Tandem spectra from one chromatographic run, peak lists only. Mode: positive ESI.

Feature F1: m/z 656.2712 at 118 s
```
111.9348: 5
178.0864: 8
243.1007: 6
271.0951: 7
298.1440: 100
301.1630: 5
333.9771: 11
334.0144: 13
600.7539: 5
656.2684: 27
```

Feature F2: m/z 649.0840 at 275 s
```
134.1721: 7
234.9902: 21
340.9725: 11
358.9840: 41
372.9644: 15
375.9890: 17
376.9935: 26
399.9885: 15
400.9951: 32
424.9971: 19
427.0090: 19
436.9949: 34
450.0895: 7
451.0115: 9
467.0039: 9
503.0260: 100
541.9372: 9
586.0576: 8
```

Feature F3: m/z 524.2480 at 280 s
```
249.1102: 5
344.2280: 10
362.1939: 100
524.2405: 15
```

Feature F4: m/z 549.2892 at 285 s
```
51.0317: 3
177.0902: 4
203.0542: 6
207.0986: 4
333.9659: 7
334.0023: 12
334.0548: 4
369.2246: 11
549.2888: 100
```

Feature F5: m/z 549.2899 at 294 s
```
53.9940: 4
82.9176: 4
108.0673: 4
177.0886: 13
185.8713: 4
207.0991: 8
221.8933: 5
253.1408: 7
333.9473: 6
333.9855: 14
342.3290: 5
455.4104: 5
549.2881: 100
```

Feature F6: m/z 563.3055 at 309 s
```
80.0214: 3
112.0885: 4
131.1075: 3
177.0887: 46
193.1199: 3
207.0991: 44
223.1303: 25
253.1406: 34
283.1512: 9
329.1930: 10
369.2251: 6
502.4963: 4
503.0559: 4
563.3035: 100
```

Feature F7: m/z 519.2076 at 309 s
```
185.0419: 15
203.0527: 3
299.0624: 7
334.0009: 5
357.1523: 100
519.2051: 57
```

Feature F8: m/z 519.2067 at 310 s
```
185.0422: 16
271.0606: 5
299.0625: 5
339.1217: 4
357.1522: 100
519.2045: 56
```

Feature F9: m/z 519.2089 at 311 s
```
137.0596: 17
153.0556: 4
161.0599: 3
165.0552: 5
167.0558: 6
185.0417: 17
271.0600: 12
279.1012: 4
289.0866: 11
299.0612: 18
307.0967: 25
309.1119: 7
321.1117: 28
327.1235: 21
339.1227: 21
357.1528: 100
447.4207: 4
519.2042: 66
```

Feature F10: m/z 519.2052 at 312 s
```
185.0423: 18
271.0588: 5
299.0625: 7
307.0962: 7
309.1124: 3
321.1115: 6
327.1219: 4
339.1225: 5
357.1526: 100
519.2045: 58
```

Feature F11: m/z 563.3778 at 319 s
```
82.9203: 6
143.0816: 5
177.0885: 85
193.1194: 14
207.0992: 100
223.1307: 61
253.1412: 68
283.1517: 19
329.1942: 14
333.9966: 12
334.0345: 10
369.2256: 7
```

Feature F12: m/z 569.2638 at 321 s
```
144.9813: 8
158.9970: 17
177.0073: 12
205.0023: 19
219.0185: 7
223.0128: 7
265.0234: 40
283.0342: 7
343.1935: 17
361.2056: 6
371.1897: 8
385.2052: 100
403.2155: 46
421.2242: 6
505.2460: 13
523.2590: 81
541.2667: 27
569.2599: 19
```

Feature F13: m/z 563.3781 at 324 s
```
52.9326: 4
84.9881: 5
177.0887: 98
193.1205: 9
207.0991: 100
223.1299: 53
253.1409: 58
283.1508: 33
288.7043: 5
299.1840: 9
329.1931: 19
334.0147: 15
334.0734: 5
369.2250: 10
558.2811: 5
```

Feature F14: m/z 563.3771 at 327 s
```
82.9215: 3
84.0135: 3
91.0429: 5
107.0016: 4
143.0971: 4
146.1000: 4
177.0885: 81
193.1204: 8
207.0991: 100
223.1304: 56
253.1409: 68
283.1517: 28
299.1813: 5
329.1931: 16
333.9966: 7
334.0345: 14
348.2285: 4
555.6661: 5
```

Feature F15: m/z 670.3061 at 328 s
```
334.0301: 4
346.1992: 65
347.0951: 100
670.3017: 15
```

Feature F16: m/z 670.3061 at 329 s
```
346.1993: 67
347.0951: 100
670.3035: 15
```

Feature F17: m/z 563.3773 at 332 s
```
131.1066: 4
176.8378: 4
177.0885: 100
193.1204: 15
195.0353: 3
207.0989: 90
223.1305: 52
253.1409: 69
275.8861: 4
283.1508: 30
301.1597: 4
329.1932: 13
369.2231: 8
375.3049: 4
376.2883: 4
```

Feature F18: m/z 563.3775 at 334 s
```
177.0884: 89
193.1199: 11
207.0991: 100
223.1304: 51
253.1409: 72
279.2319: 4
283.1515: 23
299.1831: 4
329.1915: 16
369.2260: 6
```

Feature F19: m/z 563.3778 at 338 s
```
82.9361: 4
131.1069: 4
158.9869: 3
169.1712: 4
177.0885: 100
193.1197: 9
207.0993: 95
223.1302: 43
239.7311: 3
251.1259: 5
253.1406: 70
283.1509: 30
329.1937: 14
334.0173: 13
369.2249: 7
468.2394: 4
468.3091: 4
491.1309: 4
```

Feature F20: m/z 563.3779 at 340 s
```
131.1071: 5
177.0885: 100
193.1198: 9
207.0990: 88
223.1303: 45
251.1256: 3
253.1405: 62
264.7878: 3
267.7052: 3
283.1516: 22
299.1819: 4
329.1931: 11
341.8704: 3
369.2261: 5
```

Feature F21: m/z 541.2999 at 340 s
```
124.9767: 4
165.0529: 9
361.2344: 19
379.2461: 90
420.0437: 5
424.9547: 4
541.3007: 100
```

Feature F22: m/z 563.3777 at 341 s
```
163.9527: 3
172.8745: 4
177.0886: 100
184.7760: 4
193.1195: 12
207.0993: 99
223.1302: 53
253.1410: 75
283.1517: 25
299.1824: 6
329.1952: 16
369.2233: 6
431.2649: 3
435.2491: 3
480.0400: 4
```

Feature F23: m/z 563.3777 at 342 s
```
59.0502: 3
82.9416: 3
131.1075: 4
177.0884: 93
193.1198: 8
207.0992: 100
210.9986: 4
223.1304: 49
253.1408: 67
276.2516: 3
283.1512: 17
297.9765: 4
329.1928: 21
334.0087: 11
334.0500: 9
341.7951: 4
346.0380: 4
369.2255: 5
```

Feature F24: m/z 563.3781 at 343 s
```
67.9902: 4
177.0885: 100
193.1204: 13
207.0989: 91
223.1302: 53
253.1411: 74
277.0826: 4
283.1508: 26
299.1827: 8
312.7832: 4
315.2160: 4
319.1356: 4
329.1937: 13
334.0249: 12
334.0840: 4
358.9054: 4
369.2249: 6
401.1735: 4
```

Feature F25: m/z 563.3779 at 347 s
```
108.8640: 3
138.1348: 3
177.0887: 100
193.1207: 8
207.0992: 93
208.8729: 3
208.8943: 3
223.1306: 52
251.1246: 5
253.1411: 79
283.1509: 26
299.1830: 7
329.1927: 11
333.9799: 11
334.0183: 5
397.0554: 3
413.8006: 3
```

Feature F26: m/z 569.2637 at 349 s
```
144.9809: 5
158.9969: 11
162.9922: 6
177.0075: 8
205.0019: 21
219.0178: 5
223.0119: 8
265.0231: 34
283.0352: 6
343.1951: 17
361.2053: 40
371.1892: 39
385.2059: 5
389.2002: 100
403.2156: 69
523.2607: 9
569.2623: 19
```

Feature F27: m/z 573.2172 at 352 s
```
309.0953: 7
311.1128: 5
313.2742: 4
333.9823: 12
411.1627: 100
573.2165: 47
```

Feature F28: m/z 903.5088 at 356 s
```
327.2304: 12
419.2045: 75
507.2937: 100
```

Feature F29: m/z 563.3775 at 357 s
```
57.0830: 3
82.9246: 4
85.0287: 5
112.9157: 4
121.9394: 4
177.0885: 89
193.1205: 10
207.0990: 100
216.8136: 5
223.1305: 46
253.1409: 67
283.1507: 19
329.1929: 13
334.0156: 12
334.1375: 5
369.2255: 8
421.6706: 5
495.4536: 4
```

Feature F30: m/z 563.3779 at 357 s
```
79.0060: 4
177.0885: 91
193.1205: 8
207.0991: 100
223.1297: 42
253.1410: 63
283.1514: 29
329.1931: 11
```

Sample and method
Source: Nicotiana tabacum
Mass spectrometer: Orbitrap Fusion
Study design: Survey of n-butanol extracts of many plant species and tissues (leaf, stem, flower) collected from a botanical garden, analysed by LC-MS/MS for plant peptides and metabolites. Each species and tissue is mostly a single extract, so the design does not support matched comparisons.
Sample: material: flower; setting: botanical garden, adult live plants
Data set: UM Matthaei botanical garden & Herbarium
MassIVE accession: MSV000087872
